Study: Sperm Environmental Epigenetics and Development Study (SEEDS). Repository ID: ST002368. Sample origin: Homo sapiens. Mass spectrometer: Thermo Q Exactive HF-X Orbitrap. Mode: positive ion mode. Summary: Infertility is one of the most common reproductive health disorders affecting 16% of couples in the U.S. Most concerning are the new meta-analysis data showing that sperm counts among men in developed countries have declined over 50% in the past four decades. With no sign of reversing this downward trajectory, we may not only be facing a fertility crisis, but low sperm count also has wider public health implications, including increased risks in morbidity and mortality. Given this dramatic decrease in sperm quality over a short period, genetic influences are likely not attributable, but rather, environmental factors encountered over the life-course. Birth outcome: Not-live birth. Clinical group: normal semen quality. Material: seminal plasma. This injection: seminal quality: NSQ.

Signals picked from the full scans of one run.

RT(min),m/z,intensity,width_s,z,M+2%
3.81,125.027,6.1e6,6,-,-
3.81,133.032,5.3e6,6,-,-
3.81,246.068,5.2e6,4,-,-
3.81,192.073,5.1e6,4,1,-
3.81,163.042,3.7e6,6,-,-
3.81,265.041,3.1e6,6,-,-
3.81,280.006,2.3e6,6,-,-
3.81,173.063,2.2e6,6,-,-
3.81,135.011,1.7e6,4,-,-
3.81,95.016,1.7e6,6,-,-
3.81,265.050,1.7e6,6,-,-
3.81,109.032,1.6e6,4,-,-
3.81,167.037,1.5e6,4,-,-
3.81,181.053,1.4e6,4,-,-
3.81,161.063,1.4e6,4,-,-
3.81,475.164,1.3e6,4,-,-
3.81,206.089,1.3e6,4,-,-
3.81,303.037,1.3e6,6,-,-
3.81,327.019,1.0e6,6,-,-
3.81,271.058,9.8e5,6,-,-
3.81,253.048,9.3e5,6,-,-
3.81,139.042,9.1e5,6,-,-
3.81,137.027,8.4e5,6,-,-
3.81,251.053,8.0e5,6,-,-
3.83,648.293,1.3e7,4,3,-
3.83,487.224,7.8e6,7,-,-
3.86,602.279,1.6e7,4,3,-
3.86,470.475,9.2e6,6,2,-
3.86,470.725,8.8e6,6,-,-
3.86,626.964,3.1e6,6,3,-
3.86,471.567,2.2e6,6,-,-
3.88,325.685,5.9e6,4,-,-
3.88,479.740,1.5e6,7,-,-
3.91,223.108,2.4e7,4,-,-
3.91,298.128,2.2e6,6,-,-
3.93,532.926,2.0e7,7,3,-
3.93,400.197,1.8e7,6,3,-
3.93,201.123,9.2e6,4,-,-
3.93,300.399,7.1e6,6,-,-
3.93,300.650,4.5e6,6,-,-
3.93,798.885,3.8e6,4,2,-
3.93,314.182,3.1e6,6,-,-
3.93,141.052,2.3e6,10,-,-
3.93,194.118,2.0e6,6,-,-
3.93,113.107,1.3e6,6,-,-
3.95,132.958,1.5e7,9,-,-
3.95,358.165,1.4e7,12,-,-
3.95,132.102,1.0e7,55,-,-
3.95,102.970,7.2e6,7,-,-
3.95,155.068,6.7e6,9,-,-
3.95,318.702,6.0e6,4,-,-
3.95,183.063,2.8e6,9,-,-
3.95,409.433,1.0e6,6,-,-
3.95,326.674,8.6e5,6,-,-
3.98,163.977,1.9e7,35,-,-
3.98,118.123,1.8e7,115,-,-
3.98,335.098,1.8e7,4,-,-
3.98,149.012,1.7e7,26,-,-
3.98,223.047,9.1e6,4,-,-
3.98,134.118,8.4e6,71,-,-
3.98,140.068,4.4e6,28,-,-
3.98,161.012,2.2e6,32,-,-
3.98,83.022,2.2e6,13,-,-
3.98,299.081,1.3e6,7,-,-
3.98,175.989,1.1e6,141,-,-
3.98,154.084,1.0e6,26,-,-
3.98,90.977,9.5e5,30,-,-
3.98,153.007,7.9e5,57,-,-
4.05,318.191,7.9e5,15,-,-
4.07,741.864,3.8e6,6,2,-
4.07,398.221,3.2e6,4,-,-
4.07,201.124,2.9e6,7,-,-
4.07,320.207,1.8e6,7,-,-
4.07,213.098,1.3e6,13,-,-
4.10,494.911,2.0e7,6,3,-
4.10,452.207,1.2e7,7,2,-
4.10,535.422,7.1e6,4,-,-
4.10,438.987,6.7e6,6,-,-
4.10,439.237,5.6e6,6,-,-
4.10,603.276,3.5e6,7,-,-
4.10,634.797,1.4e6,6,2,-
4.10,442.883,1.1e6,9,3,-
4.10,380.922,8.8e5,6,-,-
4.10,185.042,8.1e5,30,-,-
4.12,149.012,1.9e7,9,-,-
4.12,163.977,1.8e7,6,-,-
4.12,173.029,1.2e7,52,-,-
4.12,166.086,5.2e6,32,-,-
4.12,139.073,5.0e6,32,1,-
4.12,136.076,4.6e6,7,-,-
4.12,120.981,4.2e6,20,-,-
4.12,235.080,2.4e6,13,-,-
4.12,332.414,1.1e6,7,-,-
4.15,84.960,9.3e6,362,-,-
4.15,162.991,2.8e6,352,-,-
4.17,136.076,1.7e7,4,1,-
4.17,488.733,1.5e7,4,-,-
4.17,220.118,1.1e7,4,-,-
4.17,301.116,8.9e6,6,1,-
4.17,116.071,7.8e6,7,1,6
4.17,91.054,3.1e6,6,-,-
4.17,279.125,1.3e6,6,-,-
4.17,279.143,1.2e6,6,-,-
4.17,119.049,1.0e6,6,-,-
4.17,262.107,8.4e5,6,-,-
4.17,147.044,7.9e5,6,-,-
4.19,537.438,1.5e7,4,1,-
4.19,627.316,1.4e7,6,-,-
4.19,627.517,1.2e7,6,-,-
4.19,627.116,8.2e6,4,-,-
4.19,627.718,7.9e6,6,-,-
4.19,522.932,6.9e6,4,3,-
4.19,522.764,5.2e6,4,3,-
4.19,290.166,4.9e6,7,2,-
4.19,448.514,2.5e6,4,-,-
4.19,448.371,2.4e6,6,-,-
4.19,448.227,1.8e6,4,-,-
4.19,783.643,1.6e6,4,2,-
4.19,274.165,8.9e5,6,-,-
4.22,134.997,1.3e7,31,-,-
4.22,407.956,7.5e6,7,-,-
4.22,249.076,6.4e6,6,-,-
4.22,408.207,5.8e6,7,-,-
4.25,517.244,9.4e6,10,-,-
4.25,491.915,1.4e6,9,3,-
4.27,357.693,2.1e7,4,2,-
4.27,457.183,1.6e7,4,-,-
4.27,476.588,1.5e7,4,3,-
4.27,357.944,1.4e7,4,-,-
4.29,694.322,1.1e7,4,-,-
4.29,520.994,1.0e7,4,-,-
4.29,694.657,6.3e6,4,-,-
4.29,521.244,5.9e6,4,-,-
4.29,424.211,3.9e6,6,-,-
4.29,694.991,2.8e6,4,-,-
4.29,203.054,1.0e6,4,-,-
4.32,499.235,6.7e6,4,-,-
4.32,194.118,4.3e6,4,-,-
4.34,433.193,1.7e7,4,-,-
4.34,414.886,1.1e7,6,-,-
4.34,481.544,9.0e6,7,3,-
4.34,361.410,7.5e6,7,-,-
4.34,217.105,6.8e6,6,-,-
4.34,229.113,5.9e6,6,-,-
4.34,476.223,5.1e6,7,3,-
4.34,486.533,4.6e6,7,3,-
4.34,117.222,3.4e6,7,-,-
4.34,429.122,3.3e6,7,-,-
4.34,365.403,2.5e6,8,-,-
4.34,342.861,1.5e6,7,3,-
4.34,285.217,8.2e5,14,-,-
4.36,481.998,3.2e6,6,-,-
4.36,482.249,3.1e6,4,-,-
4.39,422.203,2.4e7,4,-,-
4.39,463.572,6.0e6,6,3,-
4.39,247.129,4.3e6,8,-,-
4.39,516.782,3.4e6,7,2,-
4.39,84.381,2.6e6,7,-,-
4.39,391.548,1.4e6,6,3,-
4.39,360.693,1.1e6,6,-,-
4.41,350.178,4.0e6,8,3,-
4.41,355.502,1.8e6,6,3,-
4.41,141.052,1.1e6,8,-,-
4.43,565.264,1.5e6,5,-,-
4.43,355.167,1.5e6,6,-,-
4.43,134.060,1.2e6,5,-,-
4.46,466.904,1.4e7,4,-,-
4.46,565.515,1.0e6,7,-,-
4.47,227.079,1.9e7,5,-,-
4.47,581.273,1.0e7,4,-,-
4.47,160.076,6.7e6,5,-,-
4.47,91.054,3.2e6,5,-,-
4.47,156.077,8.5e5,76,-,-
4.52,284.209,9.5e5,14,-,-
4.55,149.012,1.9e7,25,-,-
4.55,251.136,1.5e7,6,-,-
4.55,482.496,7.8e6,6,-,-
4.55,482.245,7.1e6,7,2,-
4.55,642.657,4.8e6,7,3,-
4.55,141.102,2.3e6,7,-,-
4.55,482.997,1.5e6,6,-,-
4.55,146.118,1.1e6,4,-,-
4.55,385.256,1.0e6,11,-,-
4.55,571.280,1.0e6,5,3,-
4.57,86.096,1.2e7,6,-,-
4.59,229.145,2.3e6,13,-,-
4.61,343.161,2.5e7,7,-,-
4.61,124.039,2.5e7,6,-,-
4.61,243.568,2.4e7,4,-,-
4.61,99.055,8.4e6,6,-,-
4.61,229.148,8.1e6,10,-,-
4.61,457.302,6.1e6,4,1,-
4.61,237.079,3.8e6,413,1,-
4.61,96.044,1.8e6,6,-,-
4.61,229.175,1.7e6,6,-,-
4.61,129.055,1.1e6,8,-,-
4.61,70.065,1.0e6,8,-,-
4.61,641.518,8.4e5,8,-,-
4.61,113.107,8.4e5,4,-,-
4.61,641.117,8.0e5,8,-,-
